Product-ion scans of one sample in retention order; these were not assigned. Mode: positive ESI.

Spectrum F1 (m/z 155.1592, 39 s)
1) 91.0539/0.153
2) 92.0602/0.249
3) 121.0978/0.723
4) 155.1589/1.000

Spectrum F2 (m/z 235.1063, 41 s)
1) 111.0533/0.156
2) 151.0387/0.417
3) 207.0528/0.015
4) 211.8997/0.013
5) 235.1057/1.000

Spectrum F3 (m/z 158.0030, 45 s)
1) 97.0072/0.174
2) 106.9916/0.199
3) 125.0021/1.000
4) 143.0131/0.036
5) 148.0183/0.046
6) 158.0019/0.073

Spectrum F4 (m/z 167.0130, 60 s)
1) 94.8935/0.089
2) 121.0651/0.108
3) 129.9847/0.104
4) 130.1238/0.102
5) 142.9662/0.251
6) 143.9669/0.657
7) 144.0011/1.000
8) 165.0688/0.169

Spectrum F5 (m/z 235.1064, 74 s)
1) 111.0534/0.164
2) 113.9639/0.017
3) 131.9741/0.025
4) 151.0388/0.477
5) 235.1059/1.000

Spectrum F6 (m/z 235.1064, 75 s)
1) 111.0534/0.160
2) 113.9636/0.016
3) 131.9740/0.020
4) 151.0389/0.448
5) 235.1059/1.000

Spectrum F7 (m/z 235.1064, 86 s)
1) 111.0533/0.165
2) 131.9738/0.024
3) 151.0387/0.453
4) 235.1057/1.000

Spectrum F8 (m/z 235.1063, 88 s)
1) 111.0533/0.166
2) 131.9739/0.025
3) 151.0387/0.483
4) 229.9277/0.016
5) 235.1056/1.000

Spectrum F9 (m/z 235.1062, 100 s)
1) 111.0533/0.161
2) 131.9746/0.015
3) 151.0387/0.501
4) 235.1057/1.000

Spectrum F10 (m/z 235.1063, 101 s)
1) 111.0533/0.150
2) 131.9737/0.022
3) 151.0387/0.470
4) 229.9271/0.019
5) 235.1057/1.000

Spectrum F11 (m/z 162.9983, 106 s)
1) 116.9659/0.170
2) 139.9819/1.000

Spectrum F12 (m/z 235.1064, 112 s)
1) 111.0533/0.170
2) 151.0387/0.478
3) 229.9271/0.018
4) 235.1058/1.000

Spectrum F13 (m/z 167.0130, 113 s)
1) 69.9319/0.357
2) 88.0741/0.390
3) 120.9806/0.382
4) 124.1003/0.345
5) 139.0747/0.424
6) 142.9663/0.655
7) 143.9666/1.000
8) 156.8624/0.383

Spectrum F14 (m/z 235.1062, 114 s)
1) 111.0533/0.158
2) 131.9744/0.015
3) 151.0387/0.478
4) 235.1058/1.000

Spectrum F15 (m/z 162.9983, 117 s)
1) 116.9659/0.164
2) 139.9819/1.000

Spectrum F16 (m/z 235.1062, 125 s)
1) 111.0533/0.144
2) 113.9636/0.017
3) 151.0387/0.451
4) 229.9283/0.014
5) 235.1057/1.000

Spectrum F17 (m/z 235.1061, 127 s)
1) 111.0531/0.172
2) 131.9737/0.017
3) 151.0385/0.469
4) 229.9273/0.016
5) 235.1055/1.000

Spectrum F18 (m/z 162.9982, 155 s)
1) 116.9658/0.170
2) 139.9818/1.000

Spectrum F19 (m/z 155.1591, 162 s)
1) 91.0539/0.148
2) 92.0601/0.271
3) 121.0977/0.717
4) 131.9740/0.023
5) 155.1588/1.000

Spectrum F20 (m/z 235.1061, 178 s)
1) 111.0534/0.156
2) 151.0387/0.500
3) 229.9283/0.020
4) 235.1058/1.000

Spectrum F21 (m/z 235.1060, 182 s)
1) 86.0962/0.040
2) 111.0534/0.170
3) 151.0388/0.496
4) 235.1060/1.000

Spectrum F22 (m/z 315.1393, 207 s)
1) 127.1306/0.091
2) 149.1127/0.055
3) 170.0859/0.035
4) 171.1205/0.266
5) 193.1024/1.000
6) 315.1391/0.689

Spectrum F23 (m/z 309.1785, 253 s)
1) 185.1360/0.255
2) 186.1394/0.310
3) 187.1416/0.307
4) 277.1523/0.013
5) 309.1782/1.000

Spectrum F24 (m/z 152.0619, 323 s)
1) 103.0539/0.007
2) 145.0649/0.011
3) 150.0466/0.013
4) 152.0620/1.000

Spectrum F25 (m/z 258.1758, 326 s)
1) 167.0851/0.366
2) 168.0885/0.763
3) 169.0918/1.000
4) 185.0140/0.042

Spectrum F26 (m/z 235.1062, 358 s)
1) 111.0532/0.182
2) 151.0388/0.491
3) 235.1057/1.000

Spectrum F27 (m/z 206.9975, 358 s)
1) 61.0750/0.053
2) 96.0832/0.066
3) 165.0918/0.075
4) 206.9971/1.000

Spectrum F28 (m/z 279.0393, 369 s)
1) 50.9305/0.058
2) 69.0842/0.064
3) 75.0568/0.080
4) 75.9612/0.069
5) 76.9084/0.062
6) 106.0876/0.068
7) 162.1865/0.063
8) 186.8583/0.062
9) 233.8122/0.065
10) 279.0393/1.000

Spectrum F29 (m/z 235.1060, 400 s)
1) 111.0532/0.167
2) 151.0386/0.456
3) 235.1058/1.000

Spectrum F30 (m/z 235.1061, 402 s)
1) 111.0531/0.160
2) 151.0385/0.474
3) 229.9267/0.019
4) 235.1056/1.000

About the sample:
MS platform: LTQ Orbitrap Elite
Run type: blank
Data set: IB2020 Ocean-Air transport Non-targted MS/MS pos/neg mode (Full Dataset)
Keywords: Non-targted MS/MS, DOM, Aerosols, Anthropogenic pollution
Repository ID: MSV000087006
